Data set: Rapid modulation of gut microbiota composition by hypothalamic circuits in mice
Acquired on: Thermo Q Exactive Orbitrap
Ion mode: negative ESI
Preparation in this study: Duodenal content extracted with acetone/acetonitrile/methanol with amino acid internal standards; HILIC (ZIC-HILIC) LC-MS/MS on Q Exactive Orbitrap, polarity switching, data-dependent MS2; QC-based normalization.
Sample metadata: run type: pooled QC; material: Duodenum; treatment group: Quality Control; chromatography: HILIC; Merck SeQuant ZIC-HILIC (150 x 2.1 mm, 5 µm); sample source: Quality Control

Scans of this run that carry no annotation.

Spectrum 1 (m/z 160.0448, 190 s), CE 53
52.924 736
56.596 824
58.753 765
96.317 999
99.416 913
158.023 947

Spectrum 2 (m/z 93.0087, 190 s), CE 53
55.922 229
64.007 410
65.015 999
65.999 316
93.010 869

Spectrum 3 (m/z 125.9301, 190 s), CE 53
69.456 348
72.501 420
91.990 436
96.139 367
101.830 397
110.194 435
125.930 999

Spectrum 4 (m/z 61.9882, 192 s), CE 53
61.988 999

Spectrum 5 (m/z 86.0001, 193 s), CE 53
65.855 729
66.843 999
69.018 821
74.288 809

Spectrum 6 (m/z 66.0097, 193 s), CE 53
51.158 11
54.483 13
59.581 11
66.010 999

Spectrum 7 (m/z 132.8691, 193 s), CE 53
53.969 61
68.996 999
83.930 62
112.987 214
115.004 82
132.869 466

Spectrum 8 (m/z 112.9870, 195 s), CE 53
68.996 999
112.987 43

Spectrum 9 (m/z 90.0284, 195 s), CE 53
60.474 292
74.290 281
90.029 999

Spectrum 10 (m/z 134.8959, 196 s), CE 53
77.037 80
89.025 366
91.989 332
92.026 228
99.927 731
134.896 999

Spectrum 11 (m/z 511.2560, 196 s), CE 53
79.958 999
80.966 137
106.982 102
511.255 649

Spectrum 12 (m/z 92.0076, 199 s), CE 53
62.161 779
74.011 772
84.541 841
84.966 999

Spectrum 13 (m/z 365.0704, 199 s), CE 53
79.958 519
92.028 41
96.961 72
106.044 142
108.023 51
119.052 44
121.031 393
147.047 86
149.063 151
159.047 51
160.055 92
241.124 999
267.103 261
285.114 204
365.071 417

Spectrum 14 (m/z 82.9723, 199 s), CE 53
56.647 920
57.782 955
63.864 999

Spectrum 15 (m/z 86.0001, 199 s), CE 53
52.559 35
54.240 33
63.404 34
63.947 38
86.000 999

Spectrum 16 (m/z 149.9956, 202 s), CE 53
91.989 596
106.006 687
134.901 189
146.115 190
149.995 999

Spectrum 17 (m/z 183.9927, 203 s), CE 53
68.996 999
69.999 513
91.988 109
91.994 83
113.990 147

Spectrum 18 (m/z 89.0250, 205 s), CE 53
71.014 28
87.009 18
89.025 999

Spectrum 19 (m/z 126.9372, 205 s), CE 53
72.994 42
82.947 999
91.994 45

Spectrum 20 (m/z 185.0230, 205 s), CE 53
59.922 170
62.924 139
65.002 126
68.996 999
91.993 170
114.992 165

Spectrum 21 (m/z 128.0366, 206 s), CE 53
65.928 240
66.503 204
67.345 234
73.561 212
91.990 260
128.037 999

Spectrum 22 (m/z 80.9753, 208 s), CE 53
54.834 805
61.427 999
67.023 773
67.334 861
69.580 855
70.049 933
71.272 922

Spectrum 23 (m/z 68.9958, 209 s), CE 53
53.537 871
65.048 815
65.067 999

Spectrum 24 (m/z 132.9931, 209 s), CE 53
68.996 999
78.965 51
112.987 150
115.005 69

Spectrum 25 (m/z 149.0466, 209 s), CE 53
52.944 176
59.014 999
91.991 490
120.928 255

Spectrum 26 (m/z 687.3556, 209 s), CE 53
79.958 999
80.966 141
91.993 92
106.982 106
124.009 65
498.290 678

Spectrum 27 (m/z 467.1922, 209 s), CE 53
59.014 520
62.041 242
71.014 514
75.009 391
91.993 656
122.039 388
134.838 277
135.046 474
331.110 351
467.192 999

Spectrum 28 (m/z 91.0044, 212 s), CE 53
54.577 757
56.706 919
58.343 999
61.827 852
73.009 915
75.221 915

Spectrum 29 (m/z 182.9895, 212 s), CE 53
68.996 999
112.987 249

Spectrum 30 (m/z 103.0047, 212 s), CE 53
59.014 999
61.988 193
91.991 212
100.080 69

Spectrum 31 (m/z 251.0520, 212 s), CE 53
59.014 143
61.988 999
78.958 143
91.992 384
102.057 331
128.037 319
165.886 193
179.898 154
188.057 244

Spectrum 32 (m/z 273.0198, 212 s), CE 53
68.996 999
89.025 226
91.991 211
94.015 141
112.987 275
195.076 177

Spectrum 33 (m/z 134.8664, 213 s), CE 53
89.025 278
92.026 139
99.003 90
99.927 135
134.867 999

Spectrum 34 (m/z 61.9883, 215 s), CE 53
61.988 999

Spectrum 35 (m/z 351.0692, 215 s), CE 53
58.030 601
63.952 360
128.037 999
351.070 548

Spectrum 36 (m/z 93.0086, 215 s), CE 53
59.910 145
64.007 180
65.015 809
65.999 188
93.010 999

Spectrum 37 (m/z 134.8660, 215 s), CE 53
65.015 67
89.025 217
91.989 92
91.993 74
92.026 188
99.927 91
134.867 999

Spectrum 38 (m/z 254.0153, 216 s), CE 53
61.904 45
61.988 999
69.963 56
87.965 57
91.991 75

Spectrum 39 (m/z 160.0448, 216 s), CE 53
51.702 466
53.426 462
61.988 488
62.975 586
91.991 999

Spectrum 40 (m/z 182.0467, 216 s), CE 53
68.996 559
91.991 563
108.047 999
138.057 672
167.208 307
182.046 297

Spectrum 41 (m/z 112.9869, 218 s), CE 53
68.996 999
112.987 47

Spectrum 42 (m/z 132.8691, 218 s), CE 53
68.996 744
71.014 44
90.075 58
97.867 48
112.987 127
132.869 999

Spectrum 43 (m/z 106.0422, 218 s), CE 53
54.530 910
70.111 999
72.763 986

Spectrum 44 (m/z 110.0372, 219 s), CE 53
52.366 190
60.072 202
63.576 232
74.548 223
91.993 999
102.234 219
103.674 230

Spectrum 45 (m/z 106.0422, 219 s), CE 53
63.034 499
71.492 511
91.991 999

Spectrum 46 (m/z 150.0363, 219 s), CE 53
87.940 350
106.006 999
130.890 385
131.925 533

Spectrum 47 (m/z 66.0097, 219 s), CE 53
52.659 12
56.337 12
57.082 11
66.010 999

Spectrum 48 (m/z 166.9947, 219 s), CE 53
54.455 117
55.767 128
60.630 138
64.250 152
68.557 157
68.996 999
70.716 140
91.993 705
118.091 157
122.206 167

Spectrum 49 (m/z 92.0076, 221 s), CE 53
58.035 999
88.717 947

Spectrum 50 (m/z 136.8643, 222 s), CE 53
85.647 181
91.987 358
91.993 964
101.789 164
106.649 186
110.600 173
120.450 174
136.864 999

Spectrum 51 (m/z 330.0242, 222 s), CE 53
64.646 225
66.473 246
68.996 814
74.886 270
91.989 999
94.844 275
101.199 303
105.690 249

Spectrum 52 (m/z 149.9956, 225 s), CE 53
68.921 143
70.023 170
106.006 610
149.996 999

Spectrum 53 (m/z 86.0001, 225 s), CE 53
58.045 50
60.473 47
64.649 63
67.611 57
75.559 51
81.394 61
86.000 999

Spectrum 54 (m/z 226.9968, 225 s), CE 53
52.950 919
64.243 999
65.761 753
66.403 819
73.141 716
77.344 971
78.695 860
79.839 872
84.788 839
183.208 954

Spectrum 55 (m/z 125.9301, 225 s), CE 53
52.696 237
62.236 272
63.907 270
67.397 261
73.344 270
85.364 274
88.446 342
125.930 999

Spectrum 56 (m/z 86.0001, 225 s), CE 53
51.566 984
56.295 984
65.850 999

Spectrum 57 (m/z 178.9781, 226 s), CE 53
55.607 169
57.331 187
67.322 223
72.334 213
81.115 187
84.991 999
85.730 199
104.808 199
110.737 212
116.795 222

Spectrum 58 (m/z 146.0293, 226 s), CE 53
56.022 183
66.649 188
67.302 208
83.734 197
91.992 999
104.507 226
105.842 215
137.546 220

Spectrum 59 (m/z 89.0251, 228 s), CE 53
71.014 39
87.009 18
89.025 999

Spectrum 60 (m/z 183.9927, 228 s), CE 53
68.996 999
69.999 522
91.991 74
112.987 111
113.991 180

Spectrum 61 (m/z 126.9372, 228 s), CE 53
52.677 64
67.421 81
70.637 71
71.132 62
82.947 999
91.992 107
104.444 75

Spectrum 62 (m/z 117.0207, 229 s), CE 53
59.931 51
72.008 60
73.030 999
91.989 70
91.994 63
117.021 311

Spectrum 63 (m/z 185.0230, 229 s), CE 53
68.996 999
111.096 183
140.984 185
148.030 199

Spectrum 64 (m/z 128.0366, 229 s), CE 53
50.860 306
54.389 324
61.479 326
66.443 354
74.141 339
91.987 588
91.993 999
92.612 320
99.498 339
128.037 932

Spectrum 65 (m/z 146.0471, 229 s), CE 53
50.897 584
74.025 952
91.990 999
111.028 785
119.844 625
133.172 653

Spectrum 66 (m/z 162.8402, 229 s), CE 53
66.082 454
68.091 503
91.990 999
118.994 494

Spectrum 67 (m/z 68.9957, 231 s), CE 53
50.089 885
53.579 968
54.144 864
54.146 999
61.235 892

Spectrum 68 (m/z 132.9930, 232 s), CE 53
65.980 60
68.996 999
91.990 66
99.109 59
112.987 154

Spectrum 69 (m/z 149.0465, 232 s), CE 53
52.071 496
59.014 999
71.014 840
95.883 639
119.050 630
131.962 733

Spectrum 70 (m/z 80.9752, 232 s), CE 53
57.586 882
58.523 884
59.197 899
69.934 999

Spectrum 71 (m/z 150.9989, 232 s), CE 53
57.756 887
91.991 874
106.508 759
142.382 999

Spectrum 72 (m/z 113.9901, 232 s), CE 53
61.026 291
68.996 999
70.000 477
91.989 398
91.994 380

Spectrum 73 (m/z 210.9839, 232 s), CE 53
53.079 685
54.046 677
54.053 719
91.990 999
131.103 738
143.942 805
157.972 926
171.134 807
191.186 795

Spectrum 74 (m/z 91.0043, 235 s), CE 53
52.195 952
55.753 937
67.043 999
